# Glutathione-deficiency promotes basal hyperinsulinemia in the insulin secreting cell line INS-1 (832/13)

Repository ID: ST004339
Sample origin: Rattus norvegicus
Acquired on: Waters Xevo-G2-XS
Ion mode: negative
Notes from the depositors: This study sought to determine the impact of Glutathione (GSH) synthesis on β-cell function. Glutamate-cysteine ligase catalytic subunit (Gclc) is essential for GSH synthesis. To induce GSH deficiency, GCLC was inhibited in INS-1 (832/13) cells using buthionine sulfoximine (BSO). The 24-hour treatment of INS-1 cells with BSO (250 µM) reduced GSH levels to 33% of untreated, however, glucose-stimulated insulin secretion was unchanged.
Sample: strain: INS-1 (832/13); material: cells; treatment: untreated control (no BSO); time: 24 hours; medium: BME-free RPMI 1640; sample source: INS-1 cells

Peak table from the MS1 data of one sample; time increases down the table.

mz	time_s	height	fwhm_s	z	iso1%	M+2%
132.029	448	2.6e4	7	-	-	-
186.040	448	1.0e4	6	-	-	-
133.013	448	9.5e3	8	-	-	-
300.125	448	7.1e3	3	-	-	-
867.891	448	6.4e3	3	2	89	-
115.002	448	5.1e3	8	-	-	-
994.294	448	5.1e3	3	1	34	-
145.061	448	4.7e3	2	-	-	-
449.153	448	6.8e4	2	1	16	4
316.086	448	5.5e4	6	1	11	7
315.098	448	4.5e4	4	-	-	-
182.058	448	4.1e4	5	1	5	2
288.091	448	2.4e4	4	-	-	-
274.072	448	1.1e4	3	-	-	-
301.072	448	9.8e3	6	-	-	-
314.104	448	8.3e3	4	-	-	-
286.110	448	6.0e3	3	-	-	-
292.066	448	5.5e3	7	-	-	-
317.085	448	6.4e3	4	-	-	-
438.137	448	5.5e3	4	-	-	-
184.985	449	3.4e4	3	-	-	-
275.090	449	5.1e4	2	-	-	-
285.120	449	9.2e3	3	-	-	-
148.964	449	2.9e4	3	1	4	-
1005.167	449	9.6e3	3	3	165	-
166.974	450	2.7e4	3	-	-	-
205.035	450	9.8e3	7	-	-	-
226.942	450	1.5e4	3	1	9	-
244.951	450	9.6e3	3	-	-	-
156.935	450	7.7e3	4	-	-	-
304.115	450	7.7e3	3	1	16	-
210.992	450	9.7e3	3	-	-	-
725.180	450	6.7e3	3	-	-	-
255.232	450	5.7e3	3	-	-	-
809.728	450	4.7e3	3	3	114	-
145.097	451	6.5e3	8	-	-	-
154.974	451	2.8e4	3	-	-	-
214.943	451	8.4e3	3	-	-	-
232.953	451	6.9e3	3	-	-	-
1179.578	451	2.4e4	3	2	129	-
786.052	451	9.2e3	3	3	131	-
232.950	451	5.7e3	3	-	-	-
431.144	451	4.8e3	6	1	33	-
477.189	452	1.5e4	7	1	21	-
482.102	452	7.6e3	3	-	-	-
429.126	452	1.8e4	2	1	19	-
606.074	452	1.3e4	4	-	-	-
203.103	452	9.7e3	8	-	-	-
362.121	452	6.8e3	3	-	-	-
850.076	452	6.3e3	3	3	136	-
380.677	452	3.5e4	3	2	37	-
421.146	452	2.8e4	2	1	20	-
407.130	452	1.7e4	2	1	24	-
320.658	452	9.0e3	3	2	47	-
236.904	452	4.9e3	4	-	-	-
262.074	453	5.1e4	3	1	17	-
642.320	453	1.1e4	3	1	29	-
601.295	453	9.8e3	2	1	28	-
438.020	453	6.8e3	2	-	-	-
609.082	453	6.1e3	3	1	26	-
270.103	453	5.4e3	2	-	-	-
199.073	453	5.2e3	2	-	-	-
784.351	453	5.0e3	3	1	43	-
243.061	453	3.6e4	2	-	-	-
244.045	453	1.5e4	1	-	-	-
234.914	453	8.6e3	7	-	-	-
217.082	453	6.5e3	3	-	-	-
261.369	453	6.3e3	2	-	-	-
424.140	453	8.5e3	5	-	-	-
751.332	453	7.7e3	3	2	76	-
303.073	453	7.1e3	8	-	-	-
318.094	454	8.3e3	6	-	-	-
338.066	454	7.0e3	4	-	-	-
247.055	454	5.8e3	4	-	-	-
286.068	455	2.9e4	3	1	11	-
304.077	455	2.9e4	3	1	11	-
229.048	455	1.1e4	4	-	-	-
129.018	456	1.3e4	13	-	-	-
289.117	456	9.7e3	3	-	-	-
248.973	456	8.0e3	25	-	-	-
191.270	456	4.0e4	9	-	-	-
406.991	456	2.5e4	3	1	18	6
337.039	456	1.1e4	5	-	-	-
147.029	456	4.7e3	13	-	-	-
130.997	457	5.8e3	10	-	-	-
87.007	457	5.2e3	12	-	-	-
507.125	457	5.7e3	2	-	-	-
294.993	457	2.9e4	12	-	-	-
581.132	457	2.2e4	3	1	22	13
237.093	457	4.8e3	2	-	-	-
296.983	457	1.1e4	7	1	9	-
665.293	457	9.0e3	3	2	69	-
255.232	458	6.9e3	10	-	-	-
295.991	458	5.6e3	10	-	-	-
196.975	458	5.1e4	2	1	5	5
152.985	458	1.0e4	3	-	-	-
441.032	458	1.7e4	3	1	16	5
424.976	458	7.5e3	2	-	-	-
372.969	458	5.5e3	10	1	22	-
604.106	458	5.3e3	3	1	32	-
